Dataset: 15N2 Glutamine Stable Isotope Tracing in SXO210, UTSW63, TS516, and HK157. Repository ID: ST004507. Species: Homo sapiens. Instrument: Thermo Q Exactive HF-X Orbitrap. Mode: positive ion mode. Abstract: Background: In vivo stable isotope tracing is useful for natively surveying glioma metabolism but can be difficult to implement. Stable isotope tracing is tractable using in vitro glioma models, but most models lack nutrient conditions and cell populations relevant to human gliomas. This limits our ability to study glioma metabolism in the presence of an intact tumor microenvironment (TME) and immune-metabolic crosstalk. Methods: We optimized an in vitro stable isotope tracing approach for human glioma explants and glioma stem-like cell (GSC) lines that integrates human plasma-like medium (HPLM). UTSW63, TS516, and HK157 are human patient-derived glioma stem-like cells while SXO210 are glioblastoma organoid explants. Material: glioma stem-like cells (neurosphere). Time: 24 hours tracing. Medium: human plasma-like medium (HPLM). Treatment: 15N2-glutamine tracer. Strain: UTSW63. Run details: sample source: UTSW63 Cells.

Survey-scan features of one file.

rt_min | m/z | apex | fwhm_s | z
5.54 | 179.063 | 2.3e4 | 12 | -
5.56 | 157.108 | 1.4e5 | 22 | -
5.56 | 134.026 | 5.9e4 | 9 | -
5.56 | 266.016 | 3.0e4 | 8 | -
5.56 | 163.075 | 2.6e4 | 14 | -
5.56 | 183.149 | 2.1e4 | 18 | -
5.56 | 197.026 | 1.8e4 | 18 | -
5.57 | 306.857 | 5.4e4 | 28 | -
5.57 | 131.049 | 5.3e4 | 8 | -
5.57 | 149.059 | 4.7e4 | 13 | -
5.57 | 185.147 | 3.7e4 | 14 | -
5.57 | 241.997 | 3.6e4 | 7 | -
5.57 | 127.123 | 3.2e4 | 9 | -
5.57 | 89.107 | 2.5e4 | 19 | -
5.57 | 145.931 | 1.9e4 | 15 | -
5.59 | 226.023 | 1.4e5 | 9 | -
5.59 | 118.064 | 1.2e5 | 7 | -
5.59 | 112.978 | 2.4e4 | 13 | -
5.61 | 106.086 | 1.1e5 | 9 | -
5.61 | 94.065 | 2.4e4 | 16 | -
5.61 | 144.982 | 2.3e4 | 13 | -
5.61 | 170.141 | 2.2e4 | 13 | -
5.61 | 107.085 | 1.9e4 | 9 | -
5.63 | 170.170 | 6.3e4 | 16 | -
5.63 | 164.066 | 4.6e4 | 7 | -
5.63 | 139.111 | 3.8e4 | 30 | -
5.63 | 456.124 | 3.7e4 | 8 | -
5.63 | 322.076 | 3.4e4 | 32 | -
5.63 | 180.978 | 2.5e4 | 8 | -
5.63 | 216.867 | 2.5e4 | 28 | -
5.63 | 115.086 | 2.2e4 | 5 | -
5.65 | 137.045 | 7.4e4 | 13 | -
5.65 | 170.123 | 5.7e4 | 15 | -
5.65 | 206.066 | 2.9e4 | 36 | -
5.67 | 200.893 | 1.2e5 | 34 | -
5.67 | 226.104 | 7.4e4 | 8 | -
5.67 | 192.039 | 6.6e4 | 7 | -
5.67 | 112.095 | 6.5e4 | 17 | -
5.67 | 205.119 | 6.0e4 | 9 | -
5.67 | 144.101 | 5.8e4 | 10 | -
5.67 | 87.092 | 5.1e4 | 6 | -
5.67 | 372.099 | 4.2e4 | 19 | -
5.67 | 232.031 | 3.2e4 | 8 | -
5.67 | 126.054 | 3.1e4 | 9 | -
5.67 | 359.027 | 2.3e4 | 19 | -
5.67 | 185.021 | 2.1e4 | 12 | -
5.69 | 176.065 | 1.6e5 | 7 | -
5.69 | 184.919 | 1.4e5 | 20 | -
5.69 | 304.299 | 7.5e4 | 6 | -
5.69 | 242.078 | 7.0e4 | 9 | -
5.69 | 307.043 | 6.3e4 | 8 | -
5.69 | 291.069 | 5.3e4 | 10 | -
5.69 | 252.048 | 4.7e4 | 8 | -
5.69 | 103.086 | 4.1e4 | 7 | -
5.69 | 163.933 | 3.8e4 | 12 | -
5.69 | 300.861 | 3.8e4 | 14 | -
5.69 | 159.157 | 3.5e4 | 19 | -
5.69 | 117.065 | 3.2e4 | 5 | -
5.69 | 314.145 | 3.2e4 | 26 | -
5.69 | 262.200 | 2.8e4 | 10 | -
5.69 | 204.993 | 2.7e4 | 41 | -
5.69 | 190.071 | 2.6e4 | 12 | -
5.69 | 77.569 | 2.3e4 | 17 | -
5.71 | 115.122 | 2.4e5 | 15 | -
5.71 | 204.127 | 2.3e5 | 9 | -
5.71 | 128.143 | 1.8e5 | 13 | -
5.71 | 224.836 | 1.4e5 | 9 | -
5.71 | 119.083 | 8.2e4 | 7 | -
5.71 | 87.093 | 7.4e4 | 6 | -
5.71 | 300.858 | 5.3e4 | 15 | -
5.71 | 102.055 | 4.5e4 | 28 | -
5.71 | 208.013 | 4.5e4 | 6 | -
5.71 | 145.049 | 3.9e4 | 7 | -
5.71 | 204.106 | 3.6e4 | 8 | -
5.71 | 191.117 | 3.2e4 | 21 | -
5.71 | 236.073 | 3.1e4 | 12 | -
5.71 | 246.889 | 3.1e4 | 28 | -
5.71 | 77.626 | 2.9e4 | 14 | -
5.71 | 388.225 | 2.8e4 | 12 | -
5.71 | 403.178 | 2.6e4 | 20 | -
5.73 | 280.054 | 1.7e5 | 8 | -
5.73 | 177.134 | 1.1e5 | 7 | -
5.73 | 192.110 | 8.7e4 | 15 | -
5.73 | 171.125 | 5.9e4 | 16 | -
5.73 | 206.129 | 5.7e4 | 8 | -
5.73 | 348.867 | 4.2e4 | 21 | -
5.73 | 184.096 | 3.3e4 | 7 | -
5.73 | 297.081 | 2.9e4 | 5 | -
5.75 | 264.081 | 2.0e5 | 7 | -
5.75 | 202.107 | 1.1e5 | 8 | -
5.75 | 364.841 | 3.5e4 | 7 | -
5.75 | 388.802 | 3.0e4 | 9 | -
5.75 | 175.045 | 2.7e4 | 25 | -
5.75 | 113.059 | 2.3e4 | 14 | -
5.77 | 143.117 | 2.1e5 | 16 | -
5.77 | 258.073 | 1.1e5 | 7 | -
5.77 | 282.838 | 5.5e4 | 19 | -
5.77 | 170.135 | 5.0e4 | 8 | -
5.77 | 82.052 | 4.1e4 | 23 | -
5.79 | 202.968 | 8.6e4 | 20 | -
5.79 | 290.883 | 5.8e4 | 20 | -
5.79 | 88.021 | 3.4e4 | 22 | -
5.79 | 360.955 | 3.2e4 | 12 | -
5.79 | 356.854 | 2.8e4 | 9 | -
5.79 | 170.141 | 2.7e4 | 12 | -
5.79 | 332.893 | 2.5e4 | 6 | -
5.79 | 120.065 | 2.5e4 | 9 | -
5.79 | 391.282 | 2.2e4 | 12 | -
5.81 | 162.899 | 1.4e5 | 41 | -
5.81 | 170.131 | 1.0e5 | 19 | -
5.81 | 372.828 | 4.1e4 | 21 | -
5.81 | 245.094 | 3.6e4 | 6 | -
5.81 | 118.065 | 3.0e4 | 9 | -
5.81 | 223.080 | 2.8e4 | 62 | -
5.81 | 274.273 | 2.7e4 | 43 | -
5.81 | 204.044 | 1.9e4 | 19 | -
5.83 | 266.864 | 1.1e5 | 39 | -
5.83 | 250.891 | 1.1e5 | 26 | -
5.83 | 170.133 | 8.9e4 | 14 | -
5.83 | 269.098 | 3.4e4 | 8 | -
5.83 | 338.882 | 2.6e4 | 6 | -
5.83 | 159.112 | 2.4e4 | 7 | -
5.85 | 169.133 | 4.3e4 | 32 | -
5.85 | 178.122 | 2.6e4 | 13 | -
5.85 | 170.117 | 2.5e4 | 11 | -
5.87 | 211.996 | 4.0e4 | 6 | -
5.87 | 170.134 | 3.5e4 | 14 | -
5.87 | 227.969 | 3.4e4 | 5 | -
5.89 | 234.917 | 3.8e4 | 29 | -
5.89 | 322.831 | 3.2e4 | 12 | -
5.89 | 278.195 | 3.1e4 | 8 | -
5.89 | 220.970 | 2.3e4 | 8 | -
5.91 | 129.102 | 1.4e5 | 26 | -
5.91 | 182.031 | 5.9e4 | 8 | -
5.91 | 164.091 | 4.7e4 | 11 | -
5.91 | 367.815 | 2.4e4 | 6 | -
5.91 | 145.097 | 2.4e4 | 27 | -
5.92 | 133.098 | 8.7e4 | 8 | -
5.92 | 269.896 | 4.1e4 | 32 | -
5.92 | 354.873 | 2.9e4 | 9 | -
5.92 | 103.086 | 2.9e4 | 15 | -
5.92 | 760.581 | 2.5e4 | 22 | -
5.92 | 149.059 | 2.1e4 | 22 | -
5.92 | 403.178 | 1.9e4 | 14 | -
5.94 | 133.105 | 7.9e4 | 8 | -
5.94 | 163.933 | 6.0e4 | 14 | -
5.94 | 189.969 | 4.5e4 | 15 | -
5.96 | 248.148 | 1.7e5 | 8 | -
5.96 | 184.002 | 5.6e4 | 8 | -
5.96 | 330.855 | 4.5e4 | 8 | -
5.96 | 109.076 | 4.1e4 | 55 | -
5.96 | 266.876 | 3.6e4 | 8 | -
5.96 | 146.081 | 3.3e4 | 8 | -
5.96 | 232.936 | 2.7e4 | 9 | -
5.96 | 331.980 | 2.7e4 | 20 | -
5.96 | 314.881 | 2.4e4 | 13 | -
5.96 | 349.861 | 2.3e4 | 6 | -
5.96 | 132.130 | 2.0e4 | 6 | -
5.98 | 208.918 | 1.2e5 | 8 | -
5.98 | 309.868 | 9.1e4 | 6 | -
5.98 | 248.910 | 6.8e4 | 8 | -
5.98 | 205.943 | 5.1e4 | 9 | -
5.98 | 264.884 | 5.0e4 | 7 | -
5.98 | 394.845 | 4.0e4 | 6 | -
5.98 | 319.053 | 3.3e4 | 9 | -
5.98 | 333.887 | 3.0e4 | 6 | -
5.98 | 370.847 | 3.0e4 | 11 | -
5.98 | 415.832 | 3.0e4 | 5 | -
5.98 | 345.883 | 2.1e4 | 9 | -
6.00 | 293.894 | 7.7e4 | 7 | -
6.00 | 224.891 | 7.0e4 | 7 | -
6.00 | 168.025 | 4.8e4 | 7 | -
6.00 | 277.920 | 3.6e4 | 6 | -
6.00 | 325.842 | 3.1e4 | 5 | -
6.00 | 240.865 | 3.0e4 | 6 | -
6.00 | 170.088 | 2.7e4 | 11 | -
6.00 | 327.880 | 2.5e4 | 20 | -
6.00 | 190.071 | 2.3e4 | 32 | -
6.00 | 404.030 | 2.1e4 | 7 | -
6.00 | 100.039 | 2.0e4 | 16 | -
6.02 | 192.944 | 6.8e4 | 7 | -
6.02 | 141.912 | 5.0e4 | 9 | -
6.02 | 179.907 | 3.7e4 | 9 | -
6.02 | 285.870 | 3.5e4 | 33 | -
6.02 | 209.051 | 3.4e4 | 8 | -
6.02 | 265.955 | 3.2e4 | 15 | -
6.02 | 281.929 | 2.5e4 | 9 | -
6.02 | 290.920 | 2.3e4 | 6 | -
6.02 | 225.028 | 2.1e4 | 6 | -
6.02 | 95.044 | 2.1e4 | 21 | -
6.02 | 346.829 | 2.0e4 | 7 | -
6.02 | 125.939 | 1.9e4 | 12 | -
6.02 | 229.961 | 1.8e4 | 22 | -
6.04 | 245.935 | 4.3e4 | 13 | -
6.04 | 347.954 | 3.1e4 | 7 | -
6.04 | 335.027 | 2.6e4 | 12 | -
6.04 | 371.915 | 2.4e4 | 19 | -
6.04 | 195.122 | 2.3e4 | 14 | -
6.04 | 89.115 | 2.1e4 | 12 | -
6.04 | 370.121 | 2.1e4 | 15 | -
